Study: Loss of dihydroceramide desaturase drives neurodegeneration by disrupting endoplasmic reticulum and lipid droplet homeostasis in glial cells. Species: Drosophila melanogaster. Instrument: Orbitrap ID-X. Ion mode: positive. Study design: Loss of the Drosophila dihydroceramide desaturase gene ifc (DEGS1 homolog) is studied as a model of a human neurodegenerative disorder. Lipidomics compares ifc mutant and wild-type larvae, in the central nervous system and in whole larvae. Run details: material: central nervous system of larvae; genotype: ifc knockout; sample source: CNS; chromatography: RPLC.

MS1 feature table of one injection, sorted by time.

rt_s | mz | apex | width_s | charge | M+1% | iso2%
216 | 1078.772 | 1.3e5 | 1 | - | - | -
216 | 968.754 | 1.2e5 | 1 | - | - | -
216 | 473.338 | 1.1e5 | 5 | - | - | -
216 | 560.442 | 8.8e4 | 3 | - | - | -
216 | 718.531 | 7.7e4 | 4 | 1 | 27 | -
216 | 836.755 | 7.5e4 | 2 | - | - | -
216 | 1276.718 | 7.4e4 | 1 | - | - | -
216 | 489.382 | 6.7e4 | 5 | - | - | -
216 | 940.756 | 6.6e4 | 1 | - | - | -
216 | 1320.682 | 5.7e4 | 2 | - | - | -
216 | 1254.737 | 5.3e4 | 3 | - | - | -
216 | 1298.699 | 5.3e4 | 2 | - | - | -
216 | 1452.681 | 4.5e4 | 2 | - | - | -
216 | 694.779 | 4.4e4 | 2 | - | - | -
216 | 1160.682 | 4.3e4 | 2 | - | - | -
216 | 1056.791 | 4.2e4 | 2 | - | - | -
217 | 572.452 | 2.0e5 | 7 | 1 | 40 | 6
217 | 510.291 | 1.8e5 | 7 | - | - | -
217 | 515.369 | 1.2e5 | 6 | - | - | -
217 | 502.374 | 1.2e5 | 8 | - | - | -
217 | 453.220 | 5.4e4 | 5 | - | - | -
217 | 359.207 | 5.0e4 | 6 | - | - | -
219 | 519.398 | 9.9e4 | 7 | - | - | -
219 | 495.320 | 7.9e4 | 7 | 1 | 19 | -
219 | 472.382 | 7.4e4 | 3 | - | - | -
219 | 488.331 | 7.0e4 | 2 | - | - | -
219 | 503.378 | 4.0e4 | 6 | - | - | -
219 | 488.337 | 1.5e5 | 7 | - | - | -
219 | 742.450 | 4.0e4 | 5 | - | - | -
220 | 488.381 | 1.2e5 | 3 | - | - | -
220 | 573.957 | 4.8e4 | 2 | - | - | -
220 | 830.738 | 4.2e4 | 2 | - | - | -
220 | 406.854 | 4.1e4 | 2 | - | - | -
220 | 529.429 | 2.3e5 | 3 | 1 | 24 | -
220 | 429.312 | 2.1e5 | 4 | - | - | -
220 | 674.505 | 1.6e5 | 4 | - | - | -
220 | 486.379 | 1.4e5 | 3 | - | - | -
220 | 459.351 | 9.9e4 | 3 | - | - | -
220 | 451.293 | 9.0e4 | 3 | - | - | -
220 | 518.369 | 7.8e4 | 2 | - | - | -
220 | 335.132 | 4.4e4 | 2 | - | - | -
220 | 614.484 | 4.4e4 | 13 | - | - | -
220 | 486.342 | 4.2e4 | 4 | - | - | -
221 | 630.479 | 2.2e5 | 6 | 1 | 32 | -
221 | 471.343 | 1.2e5 | 3 | - | - | -
221 | 277.216 | 7.7e4 | 5 | 1 | 26 | -
221 | 587.456 | 6.9e4 | 3 | - | - | -
221 | 485.358 | 6.6e4 | 3 | - | - | -
221 | 233.190 | 6.4e4 | 6 | - | - | -
221 | 675.508 | 5.0e4 | 4 | - | - | -
221 | 470.348 | 4.7e4 | 4 | - | - | -
222 | 698.424 | 8.8e4 | 6 | 1 | 60 | -
222 | 356.288 | 8.2e4 | 6 | - | - | -
222 | 925.885 | 5.4e4 | 3 | - | - | -
222 | 271.917 | 8.1e4 | 3 | - | - | -
222 | 362.876 | 4.5e4 | 5 | - | - | -
223 | 444.350 | 6.2e4 | 3 | - | - | -
224 | 421.235 | 1.5e5 | 4 | 1 | 26 | -
224 | 414.321 | 9.2e4 | 5 | - | - | -
224 | 426.322 | 5.8e4 | 7 | - | - | -
224 | 442.353 | 4.5e4 | 6 | 1 | 26 | -
224 | 472.337 | 4.4e4 | 2 | - | - | -
224 | 581.309 | 4.3e4 | 5 | 1 | 25 | -
224 | 373.295 | 4.9e4 | 5 | 1 | 41 | -
224 | 198.953 | 1.2e5 | 4 | - | - | -
224 | 478.293 | 7.1e4 | 4 | 1 | 25 | -
224 | 395.277 | 6.2e4 | 4 | 1 | 20 | -
224 | 304.888 | 5.7e4 | 6 | - | - | -
224 | 412.873 | 4.9e4 | 3 | - | - | -
224 | 1320.681 | 4.7e4 | 3 | - | - | -
224 | 390.321 | 4.2e4 | 3 | 1 | 35 | -
225 | 428.355 | 4.8e4 | 5 | 1 | 29 | -
225 | 427.316 | 4.0e4 | 6 | - | - | -
226 | 412.342 | 2.6e5 | 5 | 1 | 24 | -
226 | 586.453 | 2.1e5 | 12 | - | - | -
226 | 361.235 | 1.5e5 | 5 | 1 | 24 | -
226 | 654.398 | 1.3e5 | 5 | 1 | 33 | 34
226 | 524.298 | 1.1e5 | 5 | 1 | 31 | -
226 | 339.253 | 8.8e4 | 5 | 1 | 24 | -
226 | 382.295 | 8.0e4 | 5 | - | - | -
226 | 440.373 | 6.2e4 | 5 | 1 | 26 | -
226 | 428.323 | 4.9e4 | 3 | - | - | -
226 | 377.209 | 4.6e4 | 4 | 1 | 26 | -
227 | 330.337 | 1.1e5 | 6 | 1 | 24 | -
228 | 427.265 | 6.3e4 | 10 | 1 | 13 | -
228 | 1280.781 | 4.1e4 | 9 | - | - | -
230 | 427.599 | 4.9e4 | 9 | - | - | -
231 | 542.426 | 3.0e5 | 10 | 1 | 28 | 5
231 | 640.895 | 2.7e5 | 8 | 1 | 11 | -
231 | 610.372 | 1.8e5 | 4 | 1 | 27 | 20
231 | 1279.778 | 5.6e4 | 8 | - | - | -
231 | 570.458 | 5.5e4 | 11 | 1 | 40 | -
231 | 271.917 | 5.2e4 | 6 | - | - | -
231 | 694.780 | 4.0e4 | 10 | - | - | -
234 | 526.431 | 8.9e4 | 12 | 1 | 30 | -
234 | 594.377 | 4.0e4 | 5 | 1 | 35 | 29
234 | 566.346 | 1.4e5 | 5 | 1 | 37 | 35
236 | 253.239 | 3.9e4 | 12 | - | - | -
237 | 595.318 | 5.0e4 | 6 | 1 | 27 | -
238 | 418.353 | 1.2e5 | 6 | 1 | 26 | -
238 | 355.284 | 8.1e4 | 6 | 1 | 23 | -
240 | 482.405 | 1.5e5 | 12 | 1 | 28 | 6
240 | 522.319 | 1.1e5 | 5 | 1 | 29 | 30
240 | 225.207 | 7.7e4 | 16 | - | - | -
240 | 550.351 | 5.6e4 | 5 | 1 | 26 | 26
240 | 854.584 | 4.2e4 | 8 | - | - | -
241 | 810.557 | 5.2e4 | 7 | 1 | 47 | 15
243 | 438.379 | 2.4e5 | 12 | 1 | 23 | -
243 | 410.348 | 2.0e5 | 12 | 1 | 21 | -
243 | 506.324 | 7.2e4 | 5 | 1 | 29 | 29
243 | 478.293 | 5.8e4 | 5 | 1 | 28 | 37
243 | 393.321 | 5.0e4 | 12 | 1 | 28 | -
246 | 766.531 | 7.4e4 | 7 | 1 | 43 | 13
246 | 400.342 | 1.1e5 | 8 | 1 | 28 | -
246 | 395.356 | 4.9e4 | 10 | - | - | -
246 | 366.321 | 4.7e4 | 13 | - | - | -
246 | 462.298 | 4.3e4 | 5 | - | - | -
248 | 394.353 | 2.4e5 | 11 | - | - | -
248 | 349.295 | 6.4e4 | 12 | 1 | 24 | -
248 | 355.284 | 2.1e5 | 5 | 1 | 24 | -
248 | 419.356 | 8.6e4 | 5 | - | - | -
249 | 395.277 | 4.2e4 | 5 | - | - | -
250 | 406.855 | 1.2e5 | 2 | - | - | -
250 | 722.505 | 8.6e4 | 6 | 1 | 37 | 12
250 | 428.837 | 5.7e4 | 2 | - | - | -
250 | 582.818 | 4.9e4 | 3 | - | - | -
250 | 350.327 | 4.7e4 | 12 | - | - | -
250 | 402.358 | 4.3e4 | 7 | 1 | 27 | -
250 | 390.322 | 4.1e4 | 5 | - | - | -
252 | 454.293 | 4.2e4 | 6 | 1 | 24 | -
254 | 678.479 | 1.3e5 | 7 | 1 | 37 | 13
254 | 634.374 | 9.3e4 | 6 | 1 | 48 | 11
254 | 406.855 | 7.3e4 | 2 | - | - | -
254 | 428.837 | 4.4e4 | 2 | - | - | -
255 | 592.327 | 1.0e5 | 6 | 1 | 37 | -
257 | 634.453 | 1.6e5 | 7 | 1 | 35 | 9
257 | 372.347 | 6.1e4 | 6 | 1 | 28 | -
258 | 496.340 | 2.3e5 | 6 | 1 | 27 | 4
261 | 850.542 | 1.2e5 | 6 | 1 | 47 | 17
262 | 522.355 | 8.4e4 | 6 | 1 | 34 | 7
263 | 425.775 | 7.0e4 | 7 | 2 | 65 | -
264 | 590.426 | 1.6e5 | 7 | 1 | 36 | -
264 | 688.521 | 4.6e4 | 26 | 1 | 40 | -
264 | 448.291 | 5.5e4 | 7 | 1 | 24 | -
267 | 574.431 | 4.2e4 | 7 | 1 | 42 | -
268 | 328.321 | 2.6e5 | 6 | 1 | 17 | 2
268 | 546.400 | 1.6e5 | 7 | 1 | 28 | 7
268 | 644.494 | 6.4e4 | 25 | - | - | -
268 | 576.411 | 5.6e4 | 8 | - | - | -
270 | 600.468 | 9.0e4 | 26 | - | - | -
271 | 426.358 | 1.6e5 | 8 | 1 | 27 | -
273 | 502.374 | 1.2e5 | 7 | 1 | 29 | 6
273 | 530.405 | 7.4e4 | 6 | 1 | 32 | -
275 | 556.442 | 1.1e5 | 31 | - | - | -
278 | 480.309 | 1.9e5 | 6 | 1 | 26 | -
278 | 486.379 | 7.5e4 | 8 | 1 | 25 | -
278 | 458.348 | 5.0e4 | 11 | - | - | -
281 | 512.416 | 1.4e5 | 29 | 1 | 35 | 5
281 | 540.447 | 4.0e4 | 31 | 1 | 31 | -
281 | 363.311 | 4.0e4 | 30 | - | - | -
281 | 442.353 | 3.9e4 | 7 | 1 | 26 | -
284 | 522.356 | 2.0e5 | 6 | 1 | 29 | 8
287 | 468.390 | 1.5e5 | 30 | 1 | 27 | -
288 | 496.421 | 8.2e4 | 30 | 1 | 29 | -
292 | 452.395 | 1.0e5 | 31 | 1 | 27 | -
292 | 702.536 | 5.6e4 | 26 | - | - | -
292 | 850.542 | 5.4e4 | 6 | 1 | 52 | 13
292 | 422.294 | 4.0e4 | 5 | 1 | 28 | -
292 | 377.236 | 2.4e5 | 5 | 1 | 21 | 5
292 | 464.341 | 8.2e4 | 5 | 1 | 33 | -
292 | 478.356 | 6.0e4 | 4 | 1 | 26 | -
294 | 424.363 | 1.1e5 | 31 | - | - | -
295 | 574.320 | 1.7e5 | 6 | 1 | 38 | -
295 | 630.382 | 1.1e5 | 6 | 1 | 42 | -
295 | 557.293 | 1.0e5 | 6 | 1 | 33 | -
295 | 658.413 | 1.2e5 | 7 | 1 | 43 | -
298 | 360.363 | 2.1e5 | 8 | 1 | 26 | 4
298 | 408.368 | 1.1e5 | 31 | - | - | -
302 | 614.484 | 1.5e5 | 24 | 1 | 38 | 9
302 | 658.510 | 1.0e5 | 23 | 1 | 33 | 10
305 | 570.458 | 1.9e5 | 24 | - | - | -
307 | 562.402 | 1.0e5 | 7 | 1 | 38 | 10
308 | 475.297 | 1.5e5 | 7 | 1 | 29 | 6
308 | 520.355 | 1.0e5 | 7 | 1 | 33 | -
308 | 576.418 | 7.8e4 | 7 | 1 | 40 | 9
309 | 492.324 | 1.0e5 | 6 | - | - | -
309 | 526.314 | 6.5e4 | 7 | 1 | 29 | -
313 | 526.431 | 2.5e5 | 26 | - | - | -
313 | 554.463 | 7.3e4 | 25 | 1 | 31 | -
313 | 571.461 | 6.6e4 | 24 | 1 | 20 | -
314 | 532.385 | 5.1e4 | 2 | - | - | -
315 | 556.442 | 4.6e4 | 8 | 1 | 35 | -
317 | 482.405 | 2.6e5 | 26 | 1 | 29 | -
317 | 510.437 | 1.5e5 | 22 | 1 | 27 | 5
317 | 527.435 | 8.1e4 | 26 | - | - | -
320 | 512.416 | 4.5e4 | 10 | - | - | -
322 | 287.158 | 6.2e4 | 9 | - | - | -
325 | 496.421 | 3.9e4 | 8 | 1 | 23 | -
325 | 468.390 | 4.6e4 | 8 | 1 | 25 | -
328 | 466.410 | 2.6e5 | 25 | - | - | -
334 | 603.793 | 2.4e5 | 2 | - | - | -
334 | 757.775 | 2.1e5 | 2 | - | - | -
334 | 779.757 | 1.3e5 | 2 | - | - | -
334 | 810.686 | 7.8e4 | 2 | - | - | -
334 | 579.816 | 7.4e4 | 3 | - | - | -
334 | 625.775 | 6.7e4 | 3 | - | - | -
334 | 614.484 | 6.6e4 | 4 | 1 | 40 | -
334 | 577.816 | 6.5e4 | 2 | - | - | -
334 | 421.352 | 6.4e4 | 21 | 1 | 32 | -
334 | 801.739 | 5.4e4 | 3 | - | - | -
334 | 933.739 | 5.4e4 | 3 | - | - | -
334 | 360.362 | 4.1e4 | 4 | - | - | -
334 | 447.858 | 4.1e4 | 2 | - | - | -
335 | 460.269 | 2.9e5 | 3 | 1 | 25 | -
335 | 664.463 | 2.9e5 | 2 | 1 | 36 | 11
335 | 444.332 | 2.6e5 | 3 | 1 | 26 | -
335 | 472.363 | 2.4e5 | 3 | 1 | 36 | -
335 | 708.490 | 1.9e5 | 1 | 1 | 36 | -
335 | 516.390 | 1.9e5 | 2 | 1 | 34 | -
335 | 332.331 | 1.5e5 | 12 | 1 | 23 | -
335 | 428.337 | 1.5e5 | 3 | 1 | 28 | -
335 | 394.353 | 1.5e5 | 11 | - | - | -
335 | 378.358 | 1.4e5 | 21 | - | - | -
335 | 415.212 | 1.4e5 | 3 | 1 | 20 | -
335 | 560.416 | 1.2e5 | 2 | 1 | 38 | -
335 | 752.516 | 1.0e5 | 1 | 1 | 39 | -
335 | 400.306 | 9.8e4 | 2 | - | - | -
335 | 604.442 | 9.6e4 | 1 | - | - | -
335 | 225.207 | 8.9e4 | 3 | - | - | -
335 | 304.300 | 8.4e4 | 20 | - | - | -
335 | 616.463 | 8.3e4 | 9 | 1 | 26 | -
335 | 502.316 | 7.9e4 | 3 | 1 | 24 | -
335 | 467.414 | 7.8e4 | 23 | - | - | -
335 | 704.516 | 7.7e4 | 7 | 1 | 39 | -
335 | 660.489 | 7.6e4 | 3 | 1 | 42 | -
335 | 528.411 | 7.6e4 | 3 | - | - | -
335 | 484.384 | 7.3e4 | 3 | - | - | -
335 | 748.542 | 7.2e4 | 3 | 1 | 42 | -
335 | 572.437 | 7.1e4 | 6 | 1 | 26 | -
335 | 333.300 | 6.8e4 | 18 | - | - | -
335 | 287.158 | 6.8e4 | 5 | - | - | -
335 | 443.334 | 6.5e4 | 3 | - | - | -
335 | 424.363 | 6.4e4 | 8 | - | - | -
335 | 792.568 | 5.9e4 | 12 | 1 | 45 | -
335 | 452.395 | 5.5e4 | 9 | 1 | 31 | -
335 | 796.542 | 5.4e4 | 2 | 1 | 53 | -
335 | 648.468 | 5.0e4 | 1 | - | - | -
335 | 350.327 | 4.9e4 | 9 | - | - | -
335 | 658.510 | 4.6e4 | 2 | 1 | 34 | -
335 | 512.416 | 4.6e4 | 4 | 1 | 38 | -
335 | 316.212 | 4.6e4 | 3 | - | - | -
335 | 836.594 | 4.5e4 | 12 | - | - | -
335 | 493.314 | 4.3e4 | 1 | - | - | -
335 | 298.347 | 4.3e4 | 4 | - | - | -
335 | 556.442 | 4.0e4 | 4 | - | - | -
335 | 537.380 | 3.9e4 | 4 | 2 | 43 | -
335 | 744.453 | 3.9e4 | 4 | - | - | -
335 | 880.620 | 3.9e4 | 7 | 1 | 47 | -
336 | 282.906 | 8.4e4 | 18 | - | - | -
336 | 377.326 | 1.6e5 | 9 | 1 | 26 | -
336 | 339.289 | 6.1e4 | 5 | 1 | 26 | -
336 | 357.300 | 5.9e4 | 3 | - | - | -
336 | 439.303 | 5.3e4 | 5 | - | - | -
336 | 417.321 | 3.9e4 | 2 | - | - | -
336 | 203.086 | 9.6e4 | 6 | - | - | -
336 | 408.368 | 7.1e4 | 7 | 1 | 22 | -
338 | 399.310 | 9.5e4 | 6 | - | - | -
338 | 446.384 | 5.9e4 | 4 | 1 | 25 | -
343 | 427.321 | 1.1e5 | 8 | 1 | 34 | -
347 | 623.349 | 9.8e4 | 6 | 1 | 32 | -
353 | 352.321 | 6.8e4 | 7 | - | - | -
353 | 757.775 | 4.9e4 | 2 | - | - | -
354 | 521.657 | 1.7e5 | 11 | 3 | 77 | -
354 | 771.903 | 7.3e4 | 7 | - | - | -
354 | 253.239 | 5.6e4 | 11 | - | - | -
354 | 1138.702 | 4.8e4 | 9 | - | - | -
354 | 588.828 | 1.7e5 | 164 | - | - | -
357 | 314.342 | 1.6e5 | 7 | 1 | 26 | -
357 | 764.793 | 1.2e5 | 35 | - | - | -
357 | 327.301 | 8.8e4 | 4 | 1 | 22 | -
357 | 808.757 | 7.0e4 | 69 | - | - | -
357 | 1144.718 | 6.2e4 | 9 | - | - | -
357 | 947.867 | 5.8e4 | 5 | - | - | -
357 | 990.736 | 4.8e4 | 9 | - | - | -
357 | 540.447 | 4.7e4 | 19 | 1 | 42 | -
357 | 1320.682 | 4.2e4 | 5 | - | - | -
357 | 584.473 | 3.9e4 | 52 | - | - | -
357 | 742.811 | 5.7e4 | 180 | - | - | -
358 | 463.131 | 1.5e5 | 2 | 1 | 32 | 25
358 | 225.207 | 1.1e5 | 8 | - | - | -
358 | 210.134 | 1.0e5 | 8 | - | - | -
358 | 371.101 | 9.6e4 | 5 | 1 | 27 | -
358 | 297.083 | 6.7e4 | 3 | - | - | -
358 | 445.120 | 6.2e4 | 4 | 1 | 30 | 21
358 | 480.157 | 5.9e4 | 2 | 1 | 34 | 19
358 | 223.064 | 5.6e4 | 2 | - | - | -
358 | 222.029 | 4.7e4 | 12 | - | - | -
359 | 382.368 | 1.3e5 | 8 | 1 | 29 | -
359 | 508.189 | 1.0e5 | 4 | 1 | 39 | 28
359 | 299.062 | 1.0e5 | 4 | - | - | -
359 | 355.070 | 5.6e4 | 6 | - | - | -
359 | 940.757 | 5.4e4 | 24 | - | - | -
361 | 397.201 | 1.2e5 | 4 | 1 | 29 | -
361 | 574.317 | 1.1e5 | 7 | 1 | 21 | -
361 | 589.327 | 9.6e4 | 9 | 1 | 33 | 11
361 | 575.312 | 4.9e4 | 9 | - | - | -
361 | 411.180 | 4.6e4 | 4 | 1 | 35 | -
362 | 641.359 | 4.0e4 | 7 | 1 | 44 | -
362 | 645.390 | 7.2e4 | 7 | 1 | 43 | -
363 | 984.721 | 5.0e4 | 5 | - | - | -
363 | 428.374 | 9.5e4 | 9 | 1 | 30 | -
363 | 962.739 | 6.1e4 | 25 | - | - | -
363 | 496.421 | 4.9e4 | 34 | 1 | 35 | -
363 | 566.846 | 1.6e5 | 193 | - | - | -
366 | 1160.684 | 4.2e4 | 24 | - | - | -
366 | 1298.700 | 4.2e4 | 12 | - | - | -
369 | 610.810 | 1.2e5 | 155 | - | - | -
369 | 434.846 | 1.1e5 | 226 | - | - | -
369 | 786.775 | 9.4e4 | 60 | - | - | -
369 | 430.389 | 8.6e4 | 6 | 1 | 32 | -
369 | 632.792 | 7.4e4 | 128 | - | - | -
369 | 397.993 | 7.3e4 | 6 | - | - | -
369 | 969.848 | 5.6e4 | 7 | - | - | -
369 | 456.828 | 4.7e4 | 50 | - | - | -
369 | 830.739 | 4.5e4 | 61 | - | - | -
369 | 654.774 | 4.5e4 | 16 | - | - | -
373 | 427.389 | 4.1e4 | 7 | 1 | 22 | -
375 | 400.379 | 1.3e5 | 6 | 1 | 25 | -
377 | 650.439 | 6.2e4 | 9 | - | - | -
378 | 808.578 | 4.4e4 | 5 | 1 | 42 | -
380 | 423.247 | 2.0e5 | 9 | 1 | 28 | 6
384 | 764.552 | 7.3e4 | 5 | 1 | 40 | 11
384 | 203.086 | 7.9e4 | 2 | - | - | -
386 | 757.775 | 4.5e4 | 2 | - | - | -
391 | 720.526 | 1.2e5 | 5 | 1 | 44 | 10
392 | 374.363 | 7.2e4 | 10 | - | - | -
395 | 676.500 | 1.3e5 | 6 | 1 | 40 | 11
397 | 515.351 | 5.9e4 | 6 | - | - | -
399 | 608.392 | 1.5e5 | 7 | 1 | 36 | -
399 | 567.364 | 3.9e4 | 6 | 2 | 85 | -
400 | 482.324 | 2.4e5 | 6 | 1 | 30 | 4
402 | 381.300 | 2.3e5 | 4 | 1 | 24 | -
402 | 412.864 | 1.5e5 | 186 | - | - | -
402 | 277.927 | 4.8e4 | 173 | - | - | -
402 | 273.955 | 4.6e4 | 5 | - | - | -
402 | 408.893 | 4.0e4 | 5 | - | - | -
403 | 632.473 | 1.7e5 | 4 | 1 | 36 | 9
403 | 441.321 | 6.8e4 | 5 | 1 | 33 | -
403 | 546.437 | 6.6e4 | 5 | - | - | -
403 | 503.369 | 6.4e4 | 5 | 1 | 26 | -
403 | 481.314 | 4.0e4 | 5 | - | - | -
403 | 660.505 | 3.9e4 | 4 | 1 | 40 | -
405 | 203.086 | 8.7e4 | 3 | - | - | -
405 | 476.358 | 8.7e4 | 6 | - | - | -
405 | 450.379 | 7.0e4 | 6 | 1 | 31 | -
405 | 422.384 | 4.3e4 | 5 | 1 | 21 | -
405 | 387.311 | 4.1e4 | 7 | - | - | -
408 | 208.181 | 4.6e4 | 3 | - | - | -
410 | 588.447 | 1.5e5 | 6 | 1 | 29 | 6
410 | 616.478 | 4.9e4 | 6 | 1 | 35 | -
410 | 255.945 | 2.3e5 | 34 | - | - | -
413 | 225.207 | 2.2e5 | 8 | 1 | 14 | -
413 | 253.239 | 1.1e5 | 4 | - | - | -
413 | 203.086 | 9.6e4 | 3 | 1 | 23 | 11
414 | 752.441 | 9.2e4 | 7 | - | - | -
414 | 657.341 | 6.5e4 | 7 | - | - | -
414 | 408.893 | 6.1e4 | 4 | - | - | -
414 | 271.917 | 5.7e4 | 2 | - | - | -
414 | 741.435 | 5.1e4 | 7 | - | - | -
414 | 835.251 | 4.7e4 | 5 | - | - | -
416 | 203.086 | 1.1e5 | 7 | - | - | -
416 | 431.909 | 5.0e4 | 16 | - | - | -
416 | 694.780 | 4.8e4 | 3 | - | - | -
416 | 203.081 | 4.0e4 | 3 | - | - | -
416 | 581.811 | 1.8e5 | 8 | - | - | -
416 | 405.847 | 1.2e5 | 3 | - | - | -
416 | 1318.661 | 1.1e5 | 3 | 1 | 78 | 34
416 | 465.904 | 7.0e4 | 8 | - | - | -
416 | 1290.630 | 6.0e4 | 4 | 1 | 70 | 25
416 | 757.774 | 5.5e4 | 7 | - | - | -
416 | 1360.708 | 5.4e4 | 3 | 1 | 73 | 38
416 | 810.686 | 4.0e4 | 2 | - | - | -
416 | 779.756 | 4.0e4 | 3 | - | - | -
417 | 695.359 | 8.9e4 | 7 | - | - | -
417 | 680.348 | 2.6e5 | 7 | - | - | -
417 | 711.398 | 2.4e5 | 7 | 1 | 24 | -
417 | 674.463 | 2.1e5 | 5 | - | - | -
417 | 659.287 | 1.1e5 | 6 | 1 | 35 | -
417 | 685.372 | 8.6e4 | 7 | - | - | -
419 | 544.421 | 1.1e5 | 5 | 1 | 35 | -
419 | 675.466 | 9.8e4 | 5 | - | - | -
419 | 572.452 | 5.8e4 | 6 | 1 | 28 | -
419 | 771.903 | 5.1e4 | 26 | - | - | -
425 | 528.426 | 4.4e4 | 6 | 1 | 38 | -
426 | 500.395 | 4.5e4 | 6 | - | - | -
428 | 603.793 | 6.7e4 | 15 | - | - | -
428 | 427.829 | 5.1e4 | 4 | - | - | -
428 | 968.754 | 8.7e4 | 9 | - | - | -
428 | 990.736 | 5.0e4 | 4 | - | - | -
431 | 672.526 | 4.8e4 | 6 | 1 | 36 | -
